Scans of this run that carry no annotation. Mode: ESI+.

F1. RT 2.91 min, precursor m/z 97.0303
86.004   100.0

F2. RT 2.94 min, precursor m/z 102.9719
84.961   100.0
88.022   34.5
91.024   24.9
102.973   17.9

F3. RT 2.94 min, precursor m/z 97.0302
78.990   100.0

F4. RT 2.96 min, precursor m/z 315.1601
315.158   100.0
293.141   21.6
271.131   11.7
233.071   10.0
189.043   4.9
277.093   4.3
89.062   4.1
312.930   3.7
133.087   3.6
262.122   3.2
205.094   3.1
295.143   3.0
218.101   2.9
300.709   2.9
277.924   2.8
197.108   2.7
290.106   2.6
227.102   2.5

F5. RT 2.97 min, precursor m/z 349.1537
326.144   100.0
321.120   22.0
299.907   17.6
233.072   17.3
229.143   16.8
347.206   16.7
277.096   16.5
251.080   16.3
207.058   14.0
197.004   13.7
273.061   13.4
242.954   11.5
340.914   10.9
186.932   10.1
242.118   10.1
341.791   9.9
304.132   9.7
224.897   9.6

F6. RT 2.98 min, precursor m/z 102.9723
84.960   100.0
102.970   20.2
88.024   19.8
94.991   17.4
79.018   15.0
97.027   12.9

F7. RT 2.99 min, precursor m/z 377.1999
377.195   100.0
302.857   23.0
247.144   21.1
350.871   17.5
133.096   15.8
375.190   15.8
177.113   14.9
264.974   14.6
341.252   14.5
340.879   13.7
332.915   13.1
374.685   13.1
320.905   12.7
283.174   12.5
334.918   12.2
313.331   12.1
219.146   12.0
266.846   12.0

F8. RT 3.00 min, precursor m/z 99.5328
88.024   100.0
79.018   31.4
97.028   22.3

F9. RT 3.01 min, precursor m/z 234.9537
234.951   100.0
188.066   14.2
166.930   9.2
218.150   5.3
209.067   5.0
198.932   4.3
176.935   3.5
206.988   3.3

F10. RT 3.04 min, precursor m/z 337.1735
337.170   100.0
262.128   9.7
329.184   9.2
207.058   7.0
277.095   6.7
315.152   5.7
233.070   5.4
240.109   5.1
89.061   5.0
315.660   4.7
133.085   4.6
189.045   3.7
293.150   3.5
251.083   3.3
166.093   3.3
177.113   3.3
308.906   3.3
218.095   2.8

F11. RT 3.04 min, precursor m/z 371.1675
348.159   100.0
348.659   46.5
318.872   25.2
233.071   24.6
355.878   23.0
207.051   20.1
326.116   17.8
231.050   15.5
239.090   15.3
117.058   14.2
257.090   14.1
348.798   13.0
251.077   12.7
221.119   12.6
324.352   12.5
369.302   12.4
361.891   11.9
327.200   11.7

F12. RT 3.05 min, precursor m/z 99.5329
88.024   100.0
97.008   76.5
97.028   46.6
87.003   43.6
82.031   4.7

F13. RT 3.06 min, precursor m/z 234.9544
216.940   100.0
211.958   62.6
219.052   58.4
198.939   57.5
218.011   52.8
202.951   48.6
230.001   45.8
123.040   43.9
211.067   42.1
216.129   39.2
206.992   37.8
191.059   36.5
209.064   31.3
225.076   27.6
200.924   27.1
171.037   23.8
207.054   13.1

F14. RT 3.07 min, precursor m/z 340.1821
133.092   100.0
177.116   55.7
111.068   45.3
318.881   41.5
102.068   37.7
224.906   34.0
306.100   32.4
240.899   31.4
323.083   31.1
313.109   30.5
319.102   29.9
190.074   29.6
233.066   29.2
328.914   28.3
312.390   28.0
311.078   27.4
293.042   26.4
175.098   25.5

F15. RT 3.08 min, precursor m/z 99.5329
88.024   100.0
79.018   22.6

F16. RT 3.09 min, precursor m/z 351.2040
89.061   100.0
133.087   65.0
177.111   42.9
166.091   33.5
283.177   32.4
221.137   18.3
310.089   17.5
188.107   17.2
107.071   16.0
195.123   15.9
175.097   15.5
232.128   14.8
349.178   12.6
144.076   12.2
239.147   10.1
178.114   8.6
349.262   8.3
347.168   8.0

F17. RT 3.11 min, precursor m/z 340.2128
329.901   100.0
133.086   75.8
89.058   56.3
330.383   45.5
244.150   41.2
305.026   40.4
258.858   40.1
263.077   40.1
203.914   36.8
245.067   36.1
177.127   35.7
310.919   35.4
297.907   33.6
197.045   32.5
277.068   31.8
292.921   31.8
249.903   30.7
320.911   30.7

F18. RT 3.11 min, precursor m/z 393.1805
370.170   100.0
370.678   35.7
391.233   28.4
189.042   24.0
207.062   23.7
175.060   21.7
375.181   20.6
259.083   19.4
320.860   19.1
337.828   18.7
346.100   18.7
154.117   17.3
253.048   17.2
367.949   17.2
391.186   17.2
338.885   17.0
251.083   16.1
237.065   15.9

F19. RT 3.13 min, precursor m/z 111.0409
98.514   100.0
99.534   94.3
90.526   46.6
107.520   27.2
79.021   18.8
99.012   18.8
91.030   6.6

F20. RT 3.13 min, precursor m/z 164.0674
144.965   100.0
144.997   70.5
154.076   66.7
84.974   58.3
143.997   57.6
129.979   54.5
139.001   14.4
140.865   8.3

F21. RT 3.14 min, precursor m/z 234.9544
234.955   100.0
198.932   41.4
216.942   30.4
209.068   29.0
177.028   17.7
210.951   15.7
208.902   14.9
203.951   14.5
219.051   11.8
200.945   11.4
138.992   9.1
161.014   9.0
109.066   8.3
192.051   8.2
215.100   7.4
225.060   6.6
211.191   4.2

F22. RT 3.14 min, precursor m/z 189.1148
152.952   100.0
189.116   72.0
170.960   61.6
148.978   41.9
170.987   39.3
134.942   36.7
162.007   29.3
115.970   7.9

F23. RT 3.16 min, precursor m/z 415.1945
392.187   100.0
392.688   52.6
251.080   17.6
393.195   15.2
233.065   10.1
277.098   9.6
189.045   9.1
370.175   8.6
207.054   8.1
381.198   7.1
163.032   5.6
381.710   4.9
393.703   4.2

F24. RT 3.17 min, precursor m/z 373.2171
133.087   100.0
177.113   65.3
89.062   65.0
373.212   39.2
188.101   35.0
283.179   30.0
192.941   25.6
221.133   25.1
290.906   23.7
356.818   22.1
191.079   20.4
166.087   19.0
178.114   18.3
144.079   18.1
328.212   17.6
340.712   17.1
284.136   16.4
261.137   15.5

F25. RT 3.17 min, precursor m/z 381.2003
381.196   100.0
177.115   12.9
262.137   12.7
373.209   11.5
293.149   9.9
207.054   9.4
240.111   8.8
133.088   7.8
347.132   7.5
251.081   7.1
88.050   7.0
359.193   6.8
326.359   6.8
359.693   5.9
364.908   5.9
361.370   5.7
329.681   5.6
89.063   5.4

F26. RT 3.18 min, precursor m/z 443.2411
440.731   100.0
177.114   36.8
403.032   27.8
133.087   26.3
150.089   25.6
441.227   23.1
225.122   22.2
262.919   22.2
362.366   22.0
157.089   21.2
135.088   20.9
440.217   20.7
312.837   20.5
189.064   20.3
161.064   19.9
319.108   19.5
263.085   19.0
403.132   19.0

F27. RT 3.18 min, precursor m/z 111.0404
88.024   100.0
79.022   66.8
97.029   43.8
102.848   4.7

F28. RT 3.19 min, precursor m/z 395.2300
89.060   100.0
133.086   89.0
177.113   44.6
188.103   34.9
395.226   32.0
283.175   27.0
166.092   22.8
210.116   21.4
144.077   20.7
221.138   18.3
232.128   15.7
254.144   13.2
327.200   11.5
217.103   10.3
261.130   8.7
175.101   7.2
239.149   5.9
178.114   5.9

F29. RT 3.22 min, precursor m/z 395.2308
133.086   100.0
89.061   94.7
177.113   56.2
166.091   37.3
188.103   19.0
210.111   15.2
178.117   14.6
395.226   14.1
155.102   13.1
283.176   13.1
265.160   9.9
232.134   9.1
327.198   8.7
135.103   8.5
221.136   7.7
239.151   7.1
261.128   7.0
211.116   6.6

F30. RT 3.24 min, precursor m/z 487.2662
487.263   100.0
484.758   17.4
484.254   14.2
485.264   3.6
133.084   3.5
444.191   2.0
462.247   1.9
476.270   1.8
476.771   1.7
405.208   1.7
89.063   1.7
393.200   1.7
444.695   1.2
485.762   1.2
484.322   1.2
449.237   1.1
301.158   1.0
437.244   1.0

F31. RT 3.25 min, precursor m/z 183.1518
156.139   100.0
183.149   89.1
100.076   13.6
159.968   10.3
124.978   10.0
142.983   8.7
162.003   8.6
167.108   8.5
180.004   8.4
157.139   8.1
133.980   7.4
131.983   7.4
148.058   6.6
144.005   5.5
160.985   4.8
141.962   4.3

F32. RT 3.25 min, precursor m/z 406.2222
133.086   100.0
89.061   59.8
177.112   51.9
221.138   15.7
155.101   10.4
199.125   10.2
283.176   7.6
102.068   7.3
265.162   6.0
134.090   5.3
131.072   5.2
90.063   5.0
239.149   4.7
124.082   4.6
164.105   4.5
178.118   4.1

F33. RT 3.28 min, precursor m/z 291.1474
291.147   100.0
218.096   25.0
219.102   19.1
157.082   15.7
277.093   13.6
227.102   12.6
289.124   12.4
240.114   10.8
229.983   9.6
247.081   9.5
118.998   8.8
180.100   8.8
152.065   8.7
245.238   8.7
262.134   8.2
260.926   8.1
284.919   7.9
279.091   7.5

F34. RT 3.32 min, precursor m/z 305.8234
305.821   100.0
207.057   17.9
233.072   12.3
262.127   11.5
189.041   9.9
251.083   6.1
240.929   5.9
227.097   4.9
196.083   4.7
240.908   4.5
298.096   4.5
230.928   4.4
152.064   4.4
133.094   4.3
284.149   4.3
279.099   3.9
205.104   3.9
241.113   3.8

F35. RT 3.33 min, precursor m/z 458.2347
458.235   100.0
353.217   68.0
89.057   56.0
155.098   55.6
430.145   48.7
436.228   45.3
331.706   44.0
349.189   43.2
97.029   41.9
107.059   41.9
451.223   41.9
188.104   41.5
381.073   41.5
379.881   39.3
133.087   38.5
178.997   37.6
428.872   37.6
324.850   37.2

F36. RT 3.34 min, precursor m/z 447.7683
133.122   100.0
89.084   60.4
177.159   58.4
221.197   19.9
199.179   10.0
283.250   8.6
155.140   8.3
134.124   6.9
327.285   5.9
239.215   5.6
102.095   4.7
265.236   4.3
87.067   4.0

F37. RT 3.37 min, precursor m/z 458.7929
133.121   100.0
89.084   67.4
177.159   56.7
221.197   24.1
188.151   19.2
210.173   16.2
283.249   14.4
166.135   13.4
134.125   10.6
327.288   10.5
239.212   9.0
131.104   8.5
232.193   8.5
175.142   7.9
254.211   7.8
144.115   7.6
199.177   7.6
371.323   6.9

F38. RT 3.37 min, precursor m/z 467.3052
133.120   100.0
461.389   68.5
89.083   54.1
177.158   45.5
233.138   26.7
284.214   26.1
461.891   23.2
262.194   21.6
232.190   19.6
447.354   19.2
277.167   19.1
464.993   19.0
240.176   18.3
428.972   17.8
189.091   13.9
393.318   13.0
446.976   12.7
188.160   12.1

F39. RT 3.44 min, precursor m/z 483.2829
464.882   100.0
410.846   61.1
446.871   58.6
89.062   55.2
133.088   51.0
177.115   48.8
428.850   48.8
481.294   43.1
350.877   42.6
430.863   42.1
368.874   41.4
392.830   40.9
292.905   39.2
398.849   33.3
466.187   30.8
462.824   29.8
332.860   29.3
314.860   24.4

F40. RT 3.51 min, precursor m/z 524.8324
133.087   100.0
89.061   93.6
177.114   93.3
283.176   29.2
254.137   21.0
327.201   19.1
188.103   17.2
389.857   14.8
463.247   13.7
443.838   12.7
117.096   12.6
498.505   12.1
210.122   11.1
221.139   10.9
368.871   10.7
239.165   10.6
322.883   10.6
325.814   10.6

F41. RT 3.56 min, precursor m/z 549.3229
177.113   100.0
133.085   72.8
89.069   27.3
482.292   18.3
94.061   17.7
131.073   15.8
366.701   15.1
519.055   14.5
378.377   14.3
516.232   14.2
375.195   14.1
298.164   13.8
137.060   13.4
493.182   13.3
528.524   13.1
225.894   12.6
393.206   12.4
547.350   12.2

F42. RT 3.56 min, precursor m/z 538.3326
133.088   100.0
89.062   53.2
393.865   52.9
177.115   52.2
517.612   39.0
430.832   38.3
200.133   38.0
263.878   38.0
307.845   36.9
523.932   36.6
535.781   35.9
423.830   35.3
131.074   34.6
478.265   33.2
430.754   32.5
415.280   31.2
536.769   30.2
361.052   29.5

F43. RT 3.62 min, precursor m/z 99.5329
99.534   100.0
80.991   81.9
88.234   32.4

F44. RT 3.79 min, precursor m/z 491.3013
133.087   100.0
177.113   63.7
89.061   50.1
155.100   23.8
221.139   23.4
199.125   14.5
102.070   13.0
283.177   11.3
80.056   8.7
175.098   7.8
124.084   7.8
146.094   7.3
239.149   6.9
327.203   5.5
134.088   5.1
243.151   4.7
131.070   4.6
371.229   4.6

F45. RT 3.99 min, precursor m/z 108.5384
100.033   100.0
97.033   88.5
88.026   55.3
89.961   53.5
86.008   50.7
87.003   44.2
89.938   40.6
90.948   36.4

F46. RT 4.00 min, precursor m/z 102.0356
84.959   100.0
88.025   38.1
100.035   29.4
79.018   26.2

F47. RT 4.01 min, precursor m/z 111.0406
88.024   100.0
100.031   88.2
79.017   51.4
87.002   44.7
97.031   44.3
92.987   30.2
99.900   18.8

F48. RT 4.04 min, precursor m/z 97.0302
87.007   100.0
79.003   17.3

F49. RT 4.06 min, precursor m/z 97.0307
97.030   100.0
80.993   76.3
79.017   63.1
88.024   30.7

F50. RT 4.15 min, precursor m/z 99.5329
88.022   100.0
97.028   41.9
79.022   29.7
90.020   20.9
82.018   15.1
97.113   6.5
89.076   4.7

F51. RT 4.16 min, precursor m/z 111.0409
100.034   100.0
97.029   78.5
92.098   46.7
77.997   27.4
91.033   14.1

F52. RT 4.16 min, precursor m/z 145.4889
142.987   100.0
133.967   39.5
124.972   29.2
97.957   28.8
128.024   24.5
143.116   14.1
122.022   12.2
143.099   11.9
122.094   8.1
140.028   6.6

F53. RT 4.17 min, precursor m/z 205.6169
194.106   100.0
203.115   97.5
188.976   48.3
91.057   30.9
145.073   29.0
193.045   27.1
186.966   24.6
109.105   24.3
132.051   24.3
189.008   24.3
197.087   22.7
173.078   21.8
203.050   21.5
123.118   18.8
107.051   16.0
189.073   15.7
193.158   10.5
175.116   5.5

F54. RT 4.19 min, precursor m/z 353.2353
353.231   100.0
338.797   12.0
218.902   11.1
308.889   11.1
330.388   10.9
329.888   10.2
254.877   10.0
273.880   9.7
288.886   9.5
334.032   8.9
351.191   8.3
272.872   7.7
173.013   7.4
293.160   6.9
335.914   6.5
318.960   6.4
290.896   5.3
263.100   3.2

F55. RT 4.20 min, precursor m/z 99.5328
88.025   100.0
97.029   78.7
81.919   4.2

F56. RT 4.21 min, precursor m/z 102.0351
84.960   100.0
88.024   34.2
79.019   30.1
97.026   11.5

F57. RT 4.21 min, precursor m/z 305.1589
305.158   100.0
222.881   8.7
261.915   8.1
298.897   7.9
246.933   6.8
222.909   6.7
291.024   6.7
259.137   6.5
301.908   6.3
163.043   6.0
277.066   5.7
269.892   5.2
302.925   4.1
275.119   2.9
268.880   2.0
302.104   1.8
224.889   1.7

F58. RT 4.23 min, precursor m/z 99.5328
88.024   100.0
97.029   68.4
79.019   30.4
94.046   15.7
87.981   10.4
79.090   9.5
80.990   9.1

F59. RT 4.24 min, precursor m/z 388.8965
388.891   100.0
370.886   64.1
334.859   39.5
316.841   31.7
353.282   25.2
261.875   23.2
368.897   23.0
329.689   22.2
368.865   22.0
234.111   21.0
350.871   21.0
302.900   20.0
308.909   20.0
343.916   19.6
377.879   18.0
351.185   17.8
314.924   17.4
369.883   17.4

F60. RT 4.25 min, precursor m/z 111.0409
79.021   100.0
87.003   59.3
97.028   36.2

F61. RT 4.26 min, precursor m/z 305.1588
305.159   100.0
286.936   8.1
245.105   7.2
113.061   6.9
226.951   6.5
258.187   6.1
276.921   6.1
258.935   5.9
275.119   5.4
257.012   5.1
287.117   5.1
272.011   5.0
232.902   4.9
260.933   4.9
213.080   4.2
204.904   3.9
303.115   3.7
263.906   3.0

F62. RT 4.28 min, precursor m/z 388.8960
370.880   100.0
334.857   34.0
316.848   28.8
368.879   28.0
314.853   20.3
275.095   19.4
332.860   19.1
315.850   18.4
178.060   17.6
239.935   17.2
244.864   15.8
388.894   15.4
350.873   14.9
292.898   14.8
351.864   14.8
293.904   14.6
311.921   13.7
311.880   13.4

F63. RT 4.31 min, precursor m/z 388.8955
388.890   100.0
368.886   53.6
352.868   45.8
386.897   45.6
314.847   43.8
272.890   36.9
342.390   34.9
370.881   33.8
150.088   28.4
310.919   28.4
242.900   28.2
308.916   27.1
387.174   26.5
348.397   26.0
372.993   25.6
224.921   25.4
378.391   24.7
318.893   22.8

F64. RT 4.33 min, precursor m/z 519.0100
507.497   100.0
133.087   86.1
87.046   74.3
103.077   58.9
355.877   58.6
177.125   47.9
501.989   47.1
212.927   46.4
284.175   46.4
108.086   46.1
341.872   44.3
454.930   44.3
89.059   43.9
498.515   43.9
187.112   42.8
251.080   42.5
451.213   40.7
247.932   37.1

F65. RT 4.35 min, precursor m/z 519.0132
507.495   100.0
498.483   32.2
499.000   30.8
457.331   26.5
489.213   21.6
519.012   20.4
257.170   19.2
285.854   19.2
430.134   19.0
294.931   18.5
476.241   18.2
187.953   17.8
508.007   17.8
234.076   17.6
267.099   17.5
323.113   17.5
381.195   16.8
434.801   16.6

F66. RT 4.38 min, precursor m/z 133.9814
133.981   100.0
115.967   36.0
107.463   28.5
106.964   25.2
125.480   4.2

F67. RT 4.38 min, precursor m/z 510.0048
507.497   100.0
508.011   30.3
397.471   22.9
480.493   21.8
442.811   21.1
139.125   20.1
367.006   20.0
359.877   19.8
146.093   18.7
457.137   18.3
495.800   17.2
246.074   17.1
482.583   16.9
353.867   16.7
424.809   16.3
343.895   16.1
251.076   15.8
342.918   15.6

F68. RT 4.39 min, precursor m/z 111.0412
97.030   100.0
88.023   99.0
100.033   61.2
79.017   33.5
87.003   27.9
99.022   20.6
111.041   19.1
105.013   12.3
105.914   7.0

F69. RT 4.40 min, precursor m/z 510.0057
507.498   100.0
498.486   57.3
350.859   26.3
460.519   24.7
506.824   24.5
428.863   23.6
507.997   23.4
459.682   22.7
447.828   22.0
316.121   20.9
455.784   20.0
390.172   19.6
433.944   19.6
377.272   19.3
323.800   19.1
378.818   19.1
464.844   19.1
247.931   18.9

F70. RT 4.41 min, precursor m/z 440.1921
440.187   100.0
431.185   22.0
367.019   14.7
232.998   12.0
293.019   8.4
311.035   6.1
409.032   5.8
391.018   5.7
431.691   5.6
205.003   4.0
325.005   3.3
214.982   3.3
251.009   3.2
177.165   3.2
186.990   3.2
189.164   3.0
217.164   2.8
271.203   2.8

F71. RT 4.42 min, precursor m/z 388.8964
368.879   100.0
370.879   66.9
388.892   55.5
350.869   47.4
352.884   37.5
292.897   28.9
256.882   28.4
274.895   26.7
380.884   25.1
356.851   24.2
354.879   22.7
372.909   22.7
319.999   22.5
196.139   22.2
369.381   21.8
386.881   21.8
185.083   21.1
332.852   20.5

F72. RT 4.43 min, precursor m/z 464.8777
428.845   100.0
464.874   91.8
368.891   84.7
463.256   77.5
446.862   74.7
392.836   67.0
374.814   64.1
462.260   64.1
314.858   62.2
292.357   61.7
322.148   58.3
127.091   54.1
235.152   48.8
398.302   48.8
177.122   48.3
156.075   47.9
307.136   47.9
286.874   46.9

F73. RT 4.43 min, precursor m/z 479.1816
453.338   100.0
440.195   78.9
296.988   55.3
471.347   53.6
431.193   52.7
347.206   51.1
435.326   50.6
202.964   48.5
380.882   45.6
440.713   45.1
336.997   44.7
121.106   43.5
449.187   42.6
137.062   41.8
317.822   41.3
432.835   40.1
311.239   39.2
161.995   38.8

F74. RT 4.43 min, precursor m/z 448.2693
440.188   100.0
254.918   44.2
232.997   38.1
367.021   36.1
271.921   32.7
280.922   30.6
369.875   26.6
409.022   24.3
103.080   23.9
420.841   23.7
306.986   22.5
389.346   21.5
231.012   21.3
311.038   21.3
262.916   20.7
275.009   20.7
135.118   20.5
265.125   20.3

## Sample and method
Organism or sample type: Homo sapiens
Instrument: maXis
Material: facial skin swab
Clinical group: healthy
Extract: ethanol-water 1:1
Method: C18 reverse phase, ESI positive, maXis
Dataset: Shiseido skin samples
Accession: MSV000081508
